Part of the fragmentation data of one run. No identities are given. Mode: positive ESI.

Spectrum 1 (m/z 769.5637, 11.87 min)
mass	INTENSITY
146.9817	15
184.0734	100
185.0758	4
186.0785	2
551.5021	2
573.4753	2
577.5235	6
578.5230	2
599.5028	9
600.5108	4
697.4842	2
723.4952	10
724.5013	2
756.5547	12
757.5563	9
760.5877	32
761.5877	10
762.5941	4
766.5717	4

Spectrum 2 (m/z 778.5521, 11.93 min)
mass	INTENSITY
146.9809	89
184.0727	100
185.0756	11
239.2340	7
265.2477	9
307.3030	6
387.2886	8
388.2893	8
393.2946	6
415.2222	6
418.3183	6
467.2521	12
577.5183	51
578.5305	10
599.4954	35
600.5161	11
723.4882	13
774.5422	6
775.5468	14
775.6447	9
776.5494	7
778.5475	31

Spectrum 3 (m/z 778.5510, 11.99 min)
mass	INTENSITY
109.1008	7
146.9806	93
184.0715	100
265.2464	10
325.2757	5
337.2696	8
387.2816	7
467.2524	9
577.5181	37
592.5248	5
599.4958	23
600.5110	12
711.5256	5
723.4866	17
724.5081	9
760.5417	5
774.5464	10
774.6156	6
775.5170	5
775.5581	6
775.5966	8
776.5112	10

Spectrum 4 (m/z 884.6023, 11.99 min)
mass	INTENSITY
146.9814	2
184.0745	4
283.0193	4
347.0854	1
365.1039	2
625.5121	1
722.5652	2
782.5479	2
880.7166	2
881.5323	2
884.6029	100

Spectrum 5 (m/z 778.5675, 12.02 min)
mass	INTENSITY
109.1028	8
125.0007	8
146.9814	90
184.0731	100
185.0722	8
265.2568	13
339.2892	11
387.2848	13
392.2913	9
445.2782	7
467.2523	13
577.5178	58
599.5013	27
600.5027	8
637.5576	10
723.4923	12
774.5678	10
775.5682	9
775.6343	9
776.5397	8
776.5955	13
778.5620	21

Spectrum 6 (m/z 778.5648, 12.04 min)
mass	INTENSITY
120.9688	7
124.9995	7
146.9818	75
184.0723	100
185.0753	8
239.2355	5
247.2368	7
265.2516	7
339.2880	7
361.2694	6
387.2932	12
441.2307	8
504.3443	8
577.5177	35
599.5038	24
600.5142	7
711.5273	9
723.4966	18
756.5572	6
775.6462	10
776.5451	8
776.6109	8

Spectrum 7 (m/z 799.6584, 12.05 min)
mass	INTENSITY
98.9860	3
125.0005	4
146.9824	11
184.0723	100
185.0766	7
339.2905	9
340.2894	4
341.3002	6
361.2745	3
362.2785	3
599.4936	5
756.5551	5
760.5768	7
761.6024	7
782.5697	15
783.5701	9
784.5756	3
795.6044	8
796.5186	5
796.6152	15
797.6210	15
799.6478	5

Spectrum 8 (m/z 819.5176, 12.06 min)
mass	INTENSITY
125.0013	8
146.9840	24
184.0735	100
185.0777	16
270.2214	5
339.2953	13
340.2954	13
361.2772	16
362.2827	8
441.2429	9
459.2535	12
481.2424	9
577.5211	8
599.5086	7
760.5819	18
782.5668	17
783.5693	8
815.7084	11
816.5807	7
816.6225	9
817.5726	7
819.5184	20

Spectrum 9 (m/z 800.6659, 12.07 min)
mass	INTENSITY
124.9995	4
146.9811	12
184.0736	100
185.0760	11
186.0821	3
339.2903	5
362.2798	3
573.4827	3
611.4895	4
756.5344	4
760.5808	4
782.5685	11
783.5696	14
784.5817	3
796.6260	5
797.5146	3
797.6350	8
798.5418	5
798.6223	10
800.6599	7

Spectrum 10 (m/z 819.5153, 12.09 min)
mass	INTENSITY
124.9976	8
146.9819	15
184.0731	100
185.0764	12
195.0001	17
339.2884	14
340.2933	7
361.2808	8
362.2773	8
441.2472	8
459.2498	8
481.2347	9
482.2399	8
723.4971	8
760.5831	17
761.5880	8
782.5695	18
783.5791	9
784.5755	7
815.6865	6
817.4946	17
819.5148	38

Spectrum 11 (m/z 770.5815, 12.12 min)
mass	INTENSITY
124.9986	4
146.9804	12
184.0724	100
185.0773	5
577.5203	4
599.4981	5
600.5020	2
629.5477	5
723.4873	2
756.5505	6
757.5464	4
758.5243	2
760.5848	25
761.5870	13
762.5954	2
768.5890	5

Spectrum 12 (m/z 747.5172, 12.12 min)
mass	INTENSITY
124.9997	13
146.9814	12
167.9790	8
184.0725	100
185.0775	15
311.2598	8
312.2571	5
337.2737	7
339.2894	12
361.2760	6
561.4871	5
603.5309	10
734.5677	9
744.5855	15
745.5914	17
747.5068	17

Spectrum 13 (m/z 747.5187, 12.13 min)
mass	INTENSITY
124.9987	17
146.9821	8
167.9767	5
184.0733	100
185.0775	12
186.0755	6
311.2569	12
313.2697	6
337.2749	17
339.2920	7
361.2783	8
604.5373	7
711.4750	6
711.5137	9
734.5608	6
735.5685	7
744.5895	15
745.5867	17

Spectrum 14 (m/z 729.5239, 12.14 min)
mass	INTENSITY
124.9980	6
135.1160	3
184.0729	100
185.0748	5
308.3004	4
337.2627	3
339.2919	11
390.2789	4
587.5421	3
679.4984	2
700.4899	3
726.5306	3
727.5806	2

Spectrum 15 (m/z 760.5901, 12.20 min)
mass	INTENSITY
125.0005	8
184.0755	100
185.0767	15
186.0776	2
760.5903	77

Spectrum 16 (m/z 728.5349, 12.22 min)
mass	INTENSITY
107.0851	5
135.1165	5
146.9769	7
164.0037	5
184.0735	100
185.0743	7
279.2635	4
339.2881	31
390.2756	7
441.2364	5
462.2940	4
587.5428	14
588.5400	5
678.5031	5
679.5061	4
700.4884	5
724.5336	6
725.5407	10
728.5287	45

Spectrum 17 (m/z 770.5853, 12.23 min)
mass	INTENSITY
124.9982	4
146.9814	17
184.0735	100
185.0756	6
265.2462	3
339.2899	4
551.5074	2
577.5239	5
599.5047	9
600.5091	3
629.5478	6
734.5474	4
737.5046	2
756.5473	8
757.5565	2
760.5883	22
761.5876	14
762.6025	3
768.5870	4

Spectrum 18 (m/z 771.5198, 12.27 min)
mass	INTENSITY
124.9989	4
146.9833	18
184.0734	100
185.0760	5
337.2711	5
339.2896	6
577.5174	7
578.5212	4
599.4948	6
600.4994	7
629.5504	7
630.5521	3
723.5015	4
737.5253	3
756.5471	10
757.5603	4
760.5872	29
761.5874	18
762.5931	5
763.5956	3
768.5978	7
769.5932	6

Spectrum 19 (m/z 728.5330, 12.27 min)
mass	INTENSITY
109.0984	6
124.9993	7
146.9816	9
184.0730	100
185.0760	6
292.2939	6
339.2887	25
340.2903	9
390.2753	19
391.2792	5
587.5347	8
588.5507	6
678.5102	3
724.5178	3
725.5306	10
726.5115	10
728.5311	51

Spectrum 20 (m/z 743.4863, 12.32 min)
mass	INTENSITY
124.9972	6
135.1172	7
146.9790	6
184.0733	100
185.0738	13
195.0018	30
549.4871	11
550.4926	27
551.4958	12
552.5001	6
604.5420	5
704.5247	6
726.5002	7
734.5667	8
739.5148	6
743.4868	42

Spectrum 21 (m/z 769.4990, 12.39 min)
mass	INTENSITY
95.0870	5
124.9996	4
146.9807	14
167.9796	5
184.0732	100
185.0744	12
195.0031	29
378.2682	4
467.2493	5
575.4979	8
576.5029	12
577.5120	15
578.5230	4
599.4976	7
627.5244	7
629.5490	6
756.5474	8
760.5807	16
761.5898	11
766.5608	6
767.5867	5
769.4965	26

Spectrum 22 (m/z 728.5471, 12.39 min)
mass	INTENSITY
124.9984	4
135.1151	8
146.9822	10
184.0718	100
185.0768	4
266.2599	5
292.2976	4
339.2857	36
340.2893	8
390.2801	11
391.2765	9
587.5369	7
685.4355	31
686.4307	20
687.4421	5
725.5390	8
726.4987	23

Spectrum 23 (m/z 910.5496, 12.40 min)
mass	INTENSITY
203.1761	6
283.0194	100
284.0204	16
341.3046	6
342.3112	6
395.2960	5
443.2579	7
463.2143	5
627.5257	7
628.5392	19
629.5406	32
630.5483	9
649.5212	9
910.5469	28

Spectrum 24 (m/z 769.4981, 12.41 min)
mass	INTENSITY
124.9957	5
146.9821	25
176.9944	5
184.0726	100
185.0725	9
195.0031	24
575.5082	5
576.5048	16
577.5081	14
578.5197	4
600.5102	7
629.5399	7
727.5250	4
734.5499	5
756.5453	10
757.5670	5
760.5836	34
761.5865	11
762.5943	4
766.5651	7
767.5730	6
769.4949	31

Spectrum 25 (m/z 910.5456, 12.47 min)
mass	INTENSITY
184.0728	14
185.0367	5
265.0067	8
283.0183	100
284.0211	5
286.9873	10
341.3012	11
342.3098	6
443.2569	5
625.5022	4
627.5248	10
628.5329	13
629.5410	17
630.5507	7
649.5144	10
650.5004	5
906.7100	4
907.5190	7
908.5161	8
910.5468	30

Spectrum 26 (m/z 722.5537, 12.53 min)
mass	INTENSITY
124.9990	5
146.9788	5
164.0027	4
184.0727	14
581.4944	4
685.4311	11
720.5499	7
722.5532	100

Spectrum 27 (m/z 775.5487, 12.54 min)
mass	INTENSITY
124.9965	5
146.9814	6
164.0105	5
184.0722	100
185.0749	4
186.0794	7
339.2860	17
340.2868	4
602.5223	4
734.5785	4
735.5626	4
756.5546	5
757.5282	3
760.5799	7
761.5936	4
762.5696	4
771.6099	3
772.5236	7
772.6252	12
773.5409	4
773.6143	5
775.5601	5

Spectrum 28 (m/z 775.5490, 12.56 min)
mass	INTENSITY
124.9997	5
146.9808	10
184.0724	100
185.0778	11
186.0741	4
339.2864	26
340.2896	7
434.2355	5
460.2446	4
599.5013	6
600.4989	4
735.5552	5
760.5828	13
761.5930	13
771.5057	7
772.5321	11
772.6257	17
773.5453	6
773.6249	12
775.5491	10

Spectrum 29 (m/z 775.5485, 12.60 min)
mass	INTENSITY
146.9818	10
184.0731	100
185.0771	6
285.0057	4
299.0659	4
313.2713	4
339.2883	36
340.2927	12
341.2960	4
355.0744	7
357.0734	4
433.2298	4
434.2363	4
756.5501	5
760.5859	8
761.6018	8
762.5902	6
771.5184	5
772.5337	7
772.6242	11
773.5425	6
773.6337	8

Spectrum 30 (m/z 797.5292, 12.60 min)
mass	INTENSITY
146.9818	15
184.0731	100
185.0783	8
195.0017	13
265.2550	5
339.2874	40
340.2927	23
341.2967	11
459.2469	32
460.2540	13
605.5479	6
625.5133	5
782.5674	14
783.5763	8
786.5957	7
787.6116	5
793.5008	9
794.4953	6
794.6063	17
795.5051	14
795.6096	8
797.5308	49

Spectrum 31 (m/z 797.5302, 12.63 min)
mass	INTENSITY
120.9652	5
124.9997	5
146.9801	16
184.0726	100
185.0757	9
195.0010	14
339.2876	32
340.2932	24
341.2966	9
437.1993	4
439.2091	4
441.2426	10
459.2477	46
460.2502	6
782.5627	9
783.5659	9
786.6009	8
793.5005	4
794.5050	4
794.6081	8
795.5062	6
797.5298	35

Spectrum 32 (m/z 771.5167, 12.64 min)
mass	INTENSITY
124.9997	4
146.9821	11
155.0118	4
184.0728	100
185.0734	5
195.0002	10
313.2731	6
314.2753	6
339.2866	20
340.2936	9
433.2330	8
459.2507	8
551.5130	4
577.5106	4
724.4974	4
734.5635	5
735.5778	5
760.5903	13
761.5878	7
768.5699	6
769.4972	6
771.5168	19

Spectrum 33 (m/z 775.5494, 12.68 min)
mass	INTENSITY
123.1136	5
146.9814	10
164.0066	7
176.9895	7
184.0729	100
338.2709	6
339.2881	67
340.2931	20
341.3038	9
387.2926	9
433.2271	7
441.2369	5
577.5086	8
603.5226	6
739.5270	8
760.5864	12
761.5925	6
771.5290	7
772.5255	15
772.6275	12
773.5303	7
773.6175	12

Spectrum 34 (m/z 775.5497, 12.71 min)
mass	INTENSITY
104.1087	5
125.0005	9
155.0125	8
184.0724	100
185.0786	11
186.0738	6
337.2697	8
339.2889	75
340.2940	29
341.3008	6
387.2887	7
459.2462	6
589.5106	8
724.4917	6
739.5214	9
760.5758	15
762.6150	6
772.5277	21
772.6141	10
773.5212	9
773.6276	11
775.5435	6

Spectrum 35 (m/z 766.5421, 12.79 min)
mass	INTENSITY
109.0998	11
125.0028	10
135.1174	8
146.9803	12
184.0729	100
185.0782	32
186.0770	22
282.2835	7
313.2718	29
314.2703	9
339.2874	22
575.4997	8
576.5054	9
623.5015	79
624.5040	34
714.5223	8
756.5425	9
761.5840	6
762.5939	55
763.5930	24
764.5303	29
766.5410	13

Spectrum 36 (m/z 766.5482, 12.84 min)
mass	INTENSITY
121.0981	5
124.9985	6
146.9812	9
184.0715	100
185.0770	21
186.0734	10
313.2700	10
314.2765	5
339.2868	9
575.5107	8
599.4979	8
623.4996	49
624.4981	14
625.4988	9
731.5170	6
752.5238	7
756.5595	9
762.5877	31
763.5851	23
764.5148	19
764.5999	11
766.5592	9

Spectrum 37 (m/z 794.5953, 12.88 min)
mass	INTENSITY
146.9811	19
184.0720	100
185.0736	9
194.9994	7
337.2752	11
338.2713	7
339.2873	70
340.2896	22
341.3010	14
342.3083	9
459.2488	7
461.2699	7
602.5128	7
655.5510	8
656.5624	9
739.5167	11
741.5302	6
782.5626	12
783.5624	8
786.5972	8
792.5557	8
794.5999	23

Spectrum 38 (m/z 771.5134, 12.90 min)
mass	INTENSITY
146.9808	26
184.0726	100
185.0720	9
195.0022	38
198.9737	7
239.2260	6
313.2670	6
339.2834	16
577.5154	15
578.5211	11
579.5203	11
599.4967	9
629.5460	6
734.5630	6
735.5642	6
752.5309	7
756.5442	6
757.5521	7
760.5791	13
761.5718	10
768.5600	6
771.5087	36

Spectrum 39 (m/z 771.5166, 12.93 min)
mass	INTENSITY
111.1181	5
125.0016	6
137.1305	5
146.9813	22
184.0740	95
185.0752	7
195.0028	100
196.0104	13
339.2901	8
577.5192	22
578.5208	47
579.5330	27
599.5003	5
627.5248	6
629.5440	6
756.5604	5
757.5588	6
760.5886	7
761.5909	10
768.5855	5
769.5980	5
771.5163	69

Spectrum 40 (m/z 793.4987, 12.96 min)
mass	INTENSITY
146.9803	19
184.0735	100
185.0780	8
198.9740	43
216.9879	11
337.2745	8
338.2828	7
339.2925	56
340.2922	12
341.3066	7
601.5221	9
603.5326	16
649.5210	14
650.5237	16
655.5641	8
780.5585	7
782.5665	12
783.5699	10
789.6157	13
790.5223	17
791.5397	11
793.4972	45

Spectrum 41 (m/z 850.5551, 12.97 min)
mass	INTENSITY
109.1005	4
124.9995	5
146.9821	76
184.0736	100
198.9758	6
265.2484	4
441.2364	3
467.2530	5
577.5191	38
578.5302	9
579.5341	3
599.5031	33
600.5079	12
601.4911	3
723.4906	16
724.5077	6
782.5710	14
783.5767	10
784.5000	3
793.4999	5
794.5000	4
850.5560	10

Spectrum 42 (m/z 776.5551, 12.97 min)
mass	INTENSITY
124.9982	5
146.9803	5
184.0732	100
185.0750	5
195.0024	11
196.0098	3
339.2900	9
601.4858	2
613.5374	3
772.5190	9
772.6167	3
773.5251	4
773.6120	3
774.5483	4
774.6522	4
776.5640	3

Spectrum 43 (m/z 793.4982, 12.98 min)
mass	INTENSITY
95.0832	9
146.9804	14
155.0099	8
176.9894	15
184.0728	100
198.9731	77
216.9843	24
339.2874	51
340.2908	9
341.3062	9
601.5273	8
603.5324	38
604.5344	24
605.5342	11
649.5178	23
650.5189	8
655.5646	10
780.5308	8
782.5720	20
783.5686	12
789.6116	9
793.4991	81

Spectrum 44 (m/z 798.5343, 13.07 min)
mass	INTENSITY
124.9989	5
146.9786	14
184.0717	100
195.0011	28
198.9728	11
599.4953	8
603.5348	6
605.5368	12
606.5358	10
619.4633	8
625.5126	9
655.5615	26
656.5630	9
783.5671	9
786.5909	9
793.4844	6
794.4940	11
795.4979	11
795.5872	8
796.5034	8
796.5852	17
798.5306	23

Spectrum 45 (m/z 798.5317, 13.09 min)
mass	INTENSITY
146.9791	23
184.0718	100
185.0715	6
195.0019	47
198.9693	11
199.9750	8
341.2970	6
441.2295	7
603.5257	6
604.5371	13
605.5435	9
606.5432	8
619.4695	8
655.5612	23
656.5656	13
657.5751	6
782.5773	12
783.5411	8
787.6160	10
795.5000	9
796.5867	16
798.5287	38

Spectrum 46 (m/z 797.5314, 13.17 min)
mass	INTENSITY
95.0858	9
109.0987	9
135.1148	9
146.9794	21
184.0735	100
185.0756	13
195.0045	61
198.9733	20
603.5329	17
604.5386	32
605.5429	43
606.5487	21
625.5242	11
655.5662	25
656.5702	11
782.5647	16
783.5694	13
793.4861	14
794.4984	15
794.6036	14
795.6053	9
797.5272	79

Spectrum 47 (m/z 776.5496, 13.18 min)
mass	INTENSITY
125.0019	6
146.9804	12
184.0728	100
185.0772	6
195.0031	15
573.4769	5
577.5045	4
595.4709	4
603.5289	9
756.5377	4
760.5714	4
772.5150	8
773.5146	10
773.6188	8
774.5408	8
774.6415	5

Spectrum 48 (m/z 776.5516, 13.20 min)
mass	INTENSITY
95.0872	4
124.9998	5
146.9806	12
184.0733	100
195.0022	6
198.9709	5
339.2828	4
387.2924	4
595.4586	4
603.5326	8
604.5466	4
625.5182	4
637.5686	4
641.5028	4
772.5169	8
772.6075	4
773.5118	4
773.6183	6
774.5471	5
774.6342	4

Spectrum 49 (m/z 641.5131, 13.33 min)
mass	INTENSITY
338.2731	3
603.5186	5
604.5203	3
641.5139	100

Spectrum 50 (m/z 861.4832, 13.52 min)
mass	INTENSITY
146.9811	22
167.9787	8
184.0733	100
185.0752	9
198.9726	17
200.9537	6
207.9964	5
216.9794	6
226.9500	13
283.0191	9
515.2910	5
543.4273	5
577.5123	6
603.5345	7
749.4612	6
784.4746	6
792.4886	58
793.4974	45
794.4948	17
795.5111	6
796.5189	5
810.5035	5

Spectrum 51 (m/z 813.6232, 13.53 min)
mass	INTENSITY
124.9984	4
146.9802	14
167.9801	3
184.0727	100
185.0773	10
185.9856	4
186.0818	3
200.9451	2
226.9543	4
463.2070	3
506.2733	3
604.5354	3
750.5070	4
782.5722	3
809.5892	7
810.4951	16
810.5938	14
811.5064	8
811.6003	7
813.6246	13

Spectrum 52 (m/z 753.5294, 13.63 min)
mass	INTENSITY
125.0000	6
146.9807	11
184.0729	100
341.3016	6
547.4521	6
551.5032	8
577.5125	7
613.5522	10
750.5385	8
753.5347	8

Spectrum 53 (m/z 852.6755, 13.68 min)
mass	INTENSITY
104.1056	3
125.0014	4
146.9818	33
184.0732	100
185.0751	5
198.9759	3
226.9510	3
265.2496	4
415.2154	3
577.5171	17
578.5186	5
599.4969	9
600.5052	9
601.5101	5
723.4966	7
724.4905	4
782.5660	7
783.5735	5
784.4814	7
785.4965	5
792.4808	3
850.5640	3

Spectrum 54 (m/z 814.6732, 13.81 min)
mass	INTENSITY
124.9985	4
146.9839	5
184.0732	100
185.0729	8
200.9540	4
226.9520	4
409.2747	6
608.8873	4
652.5253	5
810.5044	6
810.5825	8
811.5106	7
811.5903	8
812.6133	20
814.6727	8

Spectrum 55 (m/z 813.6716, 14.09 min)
mass	INTENSITY
146.9798	4
167.9782	2
184.0719	100
185.0744	8
186.0815	3
626.5196	3
627.5228	2
782.5477	2
808.5925	4
809.5811	10
810.5005	6
810.5901	14
811.5038	5
811.5908	10
813.6759	12

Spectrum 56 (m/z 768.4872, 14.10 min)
mass	INTENSITY
93.0684	6
124.9424	5
135.1158	9
146.9763	6
167.9785	26
184.0717	81
185.9872	17
226.0198	8
226.9500	10
313.2701	7
339.2860	7
349.2055	6
577.5146	10
623.5074	5
625.5142	37
626.5170	28
627.5265	5
725.4399	10
726.4382	9
734.5684	5
766.5301	24
768.4866	100

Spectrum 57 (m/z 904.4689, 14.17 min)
mass	INTENSITY
146.9804	23
158.9619	12
167.9796	24
184.0726	28
185.9889	17
226.9505	75
286.9906	13
341.3054	48
362.9262	12
430.9109	10
465.2328	13
627.5358	57
628.5373	22
629.5491	26
651.5347	10
652.5970	11
653.6025	10
768.4944	100
769.4991	52
770.4948	13
819.4885	14
904.4746	10

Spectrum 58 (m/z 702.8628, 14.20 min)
mass	INTENSITY
124.9965	4
158.9614	6
184.0731	100
185.0746	4
226.9468	6
266.2822	3
339.2892	5
430.9099	10

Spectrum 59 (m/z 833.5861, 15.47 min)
mass	INTENSITY
124.9958	8
146.9810	6
184.0718	100
185.0748	16
653.6259	4
725.5756	4
829.5475	8
830.5546	5
831.7145	4
833.5789	15

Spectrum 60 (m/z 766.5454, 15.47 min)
mass	INTENSITY
124.9995	4
146.9820	8
184.0720	100
185.0746	19
186.0740	10
542.4969	5
625.5228	5
626.5193	8
666.4862	7
703.5673	5
704.5654	6
725.5571	12
726.5530	4
760.5690	4
762.5751	13
763.5990	5
764.5520	16

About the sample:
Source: Homo sapiens
Mass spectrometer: maXis
Material: lung tissue
Clinical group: cystic fibrosis
Extract: ethyl acetate:methanol:water 2:2:1
Project: Cystic Fibrosis Human lung tissue
Accession: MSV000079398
